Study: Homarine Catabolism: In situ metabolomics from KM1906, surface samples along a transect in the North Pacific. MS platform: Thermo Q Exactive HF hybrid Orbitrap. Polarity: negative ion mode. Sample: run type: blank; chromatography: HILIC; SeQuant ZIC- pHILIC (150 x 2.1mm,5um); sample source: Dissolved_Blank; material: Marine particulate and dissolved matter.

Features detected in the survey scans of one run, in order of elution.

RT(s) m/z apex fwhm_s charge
1237 360.888 5.5e4 6 -
1237 158.016 5.4e4 24 -
1238 61.001 2.3e5 5 -
1238 212.017 1.1e5 61 -
1238 220.936 6.2e4 18 -
1238 63.961 5.1e4 20 -
1239 99.044 7.1e4 13 -
1239 272.922 5.3e4 11 -
1240 111.055 2.1e5 4 -
1240 237.125 4.9e4 8 -
1240 400.868 3.9e4 6 -
1241 123.792 5.0e4 7 -
1241 159.011 4.8e4 10 -
1241 416.843 4.7e4 6 -
1242 228.050 6.9e4 11 -
1242 135.035 6.0e4 18 -
1244 250.948 5.1e4 8 -
1245 150.937 8.1e4 33 -
1245 256.915 5.7e4 7 -
1246 216.921 4.9e4 6 -
1246 154.062 3.7e4 7 -
1247 117.091 7.2e4 66 -
1247 98.035 7.0e4 14 -
1247 322.887 6.5e4 17 -
1247 184.937 5.8e4 35 -
1248 133.059 8.0e4 48 -
1248 200.057 5.2e4 9 -
1250 216.089 1.1e5 27 -
1250 117.928 7.9e4 33 -
1250 178.062 7.6e4 41 -
1250 61.037 6.3e4 9 -
1250 392.864 5.8e4 6 -
1250 93.017 5.3e4 22 -
1250 310.878 4.5e4 10 -
1251 143.071 7.3e4 77 -
1251 246.930 6.1e4 22 -
1251 78.966 5.0e4 13 -
1251 107.043 2.6e5 9 -
1251 146.035 1.5e5 36 -
1251 135.055 1.3e5 5 -
1251 201.078 1.3e5 8 -
1251 179.057 1.1e5 54 -
1251 185.083 1.1e5 8 -
1251 89.013 1.0e5 7 -
1251 228.089 8.9e4 25 -
1251 183.067 8.9e4 7 -
1251 161.083 8.7e4 23 -
1251 164.082 7.9e4 38 -
1251 203.093 7.8e4 11 -
1251 200.094 7.7e4 9 -
1251 191.093 7.3e4 13 -
1251 119.061 6.6e4 8 -
1251 176.046 6.5e4 8 -
1251 205.073 5.3e4 11 -
1252 224.916 7.0e4 46 -
1252 123.789 4.1e4 6 -
1253 188.057 1.1e5 8 -
1253 193.073 8.4e4 60 -
1253 76.987 7.5e4 8 -
1253 380.863 6.4e4 7 -
1253 204.088 6.1e4 8 -
1253 177.041 5.6e4 8 -
1253 195.906 5.4e4 7 -
1254 436.858 4.4e4 6 -
1254 146.097 4.1e4 6 -
1257 260.874 6.1e4 10 -
1257 272.922 5.4e4 12 -
1258 115.003 5.4e4 22 -
1258 132.019 5.0e4 13 -
1258 123.744 4.1e4 9 -
1259 322.887 6.0e4 12 -
1259 256.915 5.9e4 10 -
1259 100.003 5.7e4 27 -
1259 169.086 5.7e4 6 -
1259 116.959 4.7e4 12 -
1260 184.938 7.2e4 23 -
1261 99.044 6.3e4 11 -
1263 113.060 4.9e4 9 -
1263 116.079 4.1e4 10 -
1264 110.024 7.7e4 24 -
1264 172.007 6.6e4 19 -
1264 141.030 6.0e4 17 -
1265 61.037 6.6e4 14 -
1265 92.032 6.0e4 21 -
1265 128.034 5.7e4 37 -
1265 93.018 4.5e4 14 -
1265 183.067 7.1e4 16 -
1265 206.950 5.3e4 9 -
1265 203.093 5.3e4 4 -
1265 109.941 4.1e4 7 -
1266 185.083 8.2e4 11 -
1266 392.864 6.6e4 17 -
1266 200.986 4.1e4 8 -
1267 72.992 9.7e4 9 -
1267 178.062 9.4e4 17 -
1267 146.054 6.5e4 13 -
1267 160.062 6.0e4 6 -
1267 149.035 5.6e4 6 -
1268 211.912 2.5e5 6 -
1268 212.235 2.1e5 7 -
1268 228.089 8.6e4 19 -
1268 84.027 6.5e4 13 -
1268 61.970 6.5e4 7 -
1268 115.003 3.2e4 5 -
1269 234.921 6.2e4 35 -
1269 123.811 3.9e4 7 -
1270 174.962 7.1e4 52 -
1270 216.921 6.3e4 8 -
1270 174.078 5.6e4 11 -
1270 115.050 4.5e4 9 -
1271 256.237 5.8e4 7 -
1271 140.977 5.7e4 18 -
1272 61.036 6.2e4 15 -
1272 272.884 5.1e4 13 -
1273 175.062 2.9e5 26 -
1273 65.997 2.5e5 8 -
1273 69.008 1.6e5 6 -
1273 205.073 8.2e4 11 -
1273 276.932 7.5e4 47 -
1273 195.906 7.0e4 12 -
1273 135.019 6.9e4 29 -
1273 104.024 6.7e4 20 -
1273 113.023 6.7e4 22 -
1273 135.067 6.5e4 5 -
1273 246.930 6.5e4 13 -
1273 116.034 6.1e4 17 -
1273 158.046 5.9e4 20 -
1273 228.050 5.9e4 20 -
1273 215.083 5.7e4 7 -
1273 176.082 5.7e4 13 -
1273 176.057 5.3e4 9 -
1274 82.040 2.7e5 16 -
1274 121.040 2.6e5 7 -
1274 97.040 2.5e5 6 -
1274 93.008 2.4e5 6 -
1274 108.019 2.2e5 8 -
1274 111.019 2.1e5 8 -
1274 147.067 1.8e5 18 -
1274 140.046 1.7e5 7 -
1274 116.024 1.4e5 6 -
1274 113.035 1.4e5 7 -
1274 160.051 1.3e5 16 -
1274 202.073 1.2e5 18 -
1274 134.071 1.2e5 8 -
1274 94.004 1.1e5 7 -
1274 156.908 9.5e4 21 -
1274 191.057 9.3e4 46 -
1274 188.057 8.7e4 7 -
1274 137.046 8.0e4 5 -
1274 151.051 6.3e4 21 -
1274 165.019 6.2e4 8 -
1274 115.014 6.1e4 15 -
1274 151.062 5.9e4 5 -
1274 147.030 4.4e4 4 -
1274 297.917 4.3e4 7 -
1274 94.039 4.1e4 7 -
1274 498.831 3.9e4 8 -
1275 76.003 7.9e4 8 -
1275 118.941 5.7e4 11 -
1275 140.965 5.2e4 11 -
1275 180.041 3.9e4 8 -
1276 178.934 6.1e4 33 -
1276 63.961 5.5e4 13 -
1276 237.124 5.3e4 22 -
1276 113.060 4.2e4 10 -
1279 158.016 5.0e4 9 -
1280 123.788 4.6e4 14 -
1280 322.886 5.5e4 11 -
1281 61.036 6.4e4 6 -
1281 123.743 3.2e4 11 -
1282 195.906 6.0e4 14 -
1282 115.003 5.0e4 8 -
1284 162.067 2.4e5 9 -
1284 161.046 1.9e5 5 -
1284 119.024 1.8e5 5 -
1284 114.019 1.5e5 14 -
1284 154.061 1.0e5 6 -
1284 72.992 8.9e4 21 -
1284 178.061 8.8e4 7 -
1284 165.041 8.8e4 28 -
1284 89.013 8.7e4 23 -
1284 76.003 8.2e4 8 -
1284 174.067 8.0e4 9 -
1284 191.093 7.0e4 21 -
1284 162.030 6.8e4 8 -
1284 137.046 6.5e4 8 -
1284 135.019 5.6e4 8 -
1284 216.921 5.3e4 16 -
1284 128.034 5.2e4 7 -
1285 172.062 1.3e5 9 -
1285 210.079 5.7e4 6 -
1286 234.921 5.7e4 20 -
1286 200.986 4.9e4 12 -
1286 141.066 4.7e4 7 -
1287 222.926 4.9e4 16 -
1287 157.086 3.7e4 6 -
1288 69.008 1.7e5 9 -
1288 94.004 1.2e5 4 -
1288 212.240 1.0e5 17 -
1288 141.030 6.9e4 14 -
